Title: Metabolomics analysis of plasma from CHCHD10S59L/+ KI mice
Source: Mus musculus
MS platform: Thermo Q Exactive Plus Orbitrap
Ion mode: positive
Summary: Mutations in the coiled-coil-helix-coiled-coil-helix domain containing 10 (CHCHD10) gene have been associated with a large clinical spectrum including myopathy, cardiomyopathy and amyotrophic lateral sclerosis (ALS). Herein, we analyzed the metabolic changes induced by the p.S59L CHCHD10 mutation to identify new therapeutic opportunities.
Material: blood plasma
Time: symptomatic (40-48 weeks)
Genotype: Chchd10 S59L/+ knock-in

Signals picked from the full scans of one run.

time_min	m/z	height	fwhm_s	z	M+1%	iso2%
6.23	482.001	8.1e5	7	1	13	-
6.24	281.905	8.5e5	11	-	-	-
6.24	318.241	5.3e5	2	-	-	-
6.24	211.054	2.2e6	7	1	4	-
6.24	170.118	3.8e5	2	-	-	-
6.25	288.218	2.0e6	2	1	19	-
6.25	549.989	7.9e5	7	-	-	-
6.25	325.249	3.9e5	2	1	18	-
6.25	106.087	1.7e6	48	-	-	-
6.25	149.060	7.1e5	6	-	-	-
6.26	347.231	1.2e6	2	1	16	-
6.26	118.066	1.0e6	2	-	-	-
6.26	278.038	9.3e5	6	1	13	-
6.26	167.093	9.2e5	5	1	9	-
6.26	414.014	8.3e5	6	-	-	-
6.26	347.029	7.4e5	6	1	14	-
6.26	617.977	4.5e5	7	-	-	-
6.27	465.100	6.7e5	4	1	21	-
6.27	559.333	1.0e6	3	1	37	-
6.27	397.112	5.3e5	4	1	19	-
6.27	267.117	5.1e5	4	-	-	-
6.27	118.066	8.8e5	3	1	13	30
6.27	61.041	7.2e5	3	-	-	-
6.27	131.050	4.7e5	5	-	-	-
6.28	194.118	3.8e5	9	-	-	-
6.29	248.126	6.2e5	8	1	18	-
6.29	86.061	5.7e5	8	-	-	-
6.30	136.112	6.2e5	9	-	-	-
6.31	191.082	6.0e5	3	1	10	-
6.31	507.334	5.1e5	3	1	33	-
6.31	252.075	1.3e6	4	1	14	-
6.31	312.108	8.0e5	3	1	19	-
6.31	289.101	5.1e5	2	1	18	-
6.33	362.242	5.8e5	2	1	20	-
6.33	83.061	1.2e6	11	-	-	-
6.33	61.041	7.2e5	15	-	-	-
6.33	158.118	6.5e5	3	1	12	-
6.33	545.317	6.1e5	2	1	26	-
6.33	158.154	4.4e5	19	-	-	-
6.34	181.109	9.0e5	2	1	9	-
6.34	282.230	7.1e5	2	1	18	-
6.34	124.087	4.6e5	24	-	-	-
6.34	150.128	5.3e5	18	-	-	-
6.35	113.072	8.7e5	2	1	6	-
6.35	114.092	5.7e5	5	-	-	-
6.35	74.061	5.2e5	27	-	-	-
6.35	194.118	4.3e5	21	-	-	-
6.35	167.118	3.7e5	2	-	-	-
6.35	223.142	1.7e6	4	1	14	-
6.36	70.066	4.1e5	34	-	-	-
6.37	172.134	3.6e5	36	-	-	-
6.37	176.129	5.9e5	2	1	9	-
6.37	59.061	4.5e5	17	-	-	-
6.38	173.079	5.2e5	21	-	-	-
6.39	80.949	8.0e5	2	-	-	-
6.39	211.069	6.3e5	9	1	9	-
6.40	230.064	1.0e6	6	-	-	-
6.40	140.071	6.8e5	4	1	8	-
6.41	237.158	4.2e5	4	1	14	-
6.41	130.159	4.0e5	21	-	-	-
6.43	497.348	1.7e6	3	1	32	5
6.43	475.366	1.4e6	4	1	31	7
6.43	543.428	3.8e5	3	1	43	-
6.45	288.171	6.5e5	3	1	17	-
6.46	301.213	4.4e5	4	1	17	-
6.46	74.097	1.4e6	33	-	-	-
6.47	83.061	1.3e6	11	-	-	-
6.47	170.118	5.7e5	2	-	-	-
6.47	114.067	5.1e5	33	-	-	-
6.47	347.232	4.6e5	2	1	20	-
6.48	150.078	1.4e6	3	1	6	-
6.49	246.207	7.7e5	3	1	14	-
6.50	545.444	4.7e5	5	-	-	-
6.50	449.373	5.7e5	3	1	29	-
6.52	492.252	6.5e5	3	1	26	-
6.52	158.964	5.2e5	3	-	-	-
6.52	427.391	4.1e5	4	-	-	-
6.52	347.232	6.1e5	1	-	-	-
6.53	215.176	7.8e5	5	-	-	-
6.55	364.122	7.5e5	5	1	13	-
6.55	210.111	9.5e5	1	1	10	-
6.55	170.118	7.3e5	1	-	-	-
6.56	120.081	8.9e5	4	-	-	-
6.56	61.041	6.0e5	1	-	-	-
6.56	347.232	4.2e5	1	-	-	-
6.56	312.041	2.5e6	7	1	8	-
6.56	329.143	7.8e5	5	1	13	-
6.56	397.131	7.3e5	6	1	12	-
6.56	314.281	4.6e5	4	-	-	-
6.56	465.119	3.6e5	6	1	24	-
6.57	185.165	1.5e6	3	1	11	-
6.59	61.041	6.0e5	3	-	-	-
6.59	273.218	4.7e5	4	1	14	-
6.60	634.435	4.8e5	4	1	45	-
6.60	74.061	4.2e5	4	-	-	-
6.61	246.207	9.3e5	3	1	14	-
6.61	210.111	6.7e5	1	-	-	-
6.61	347.232	5.1e5	1	-	-	-
6.62	158.964	3.9e5	4	1	12	-
6.64	61.041	5.8e5	7	-	-	-
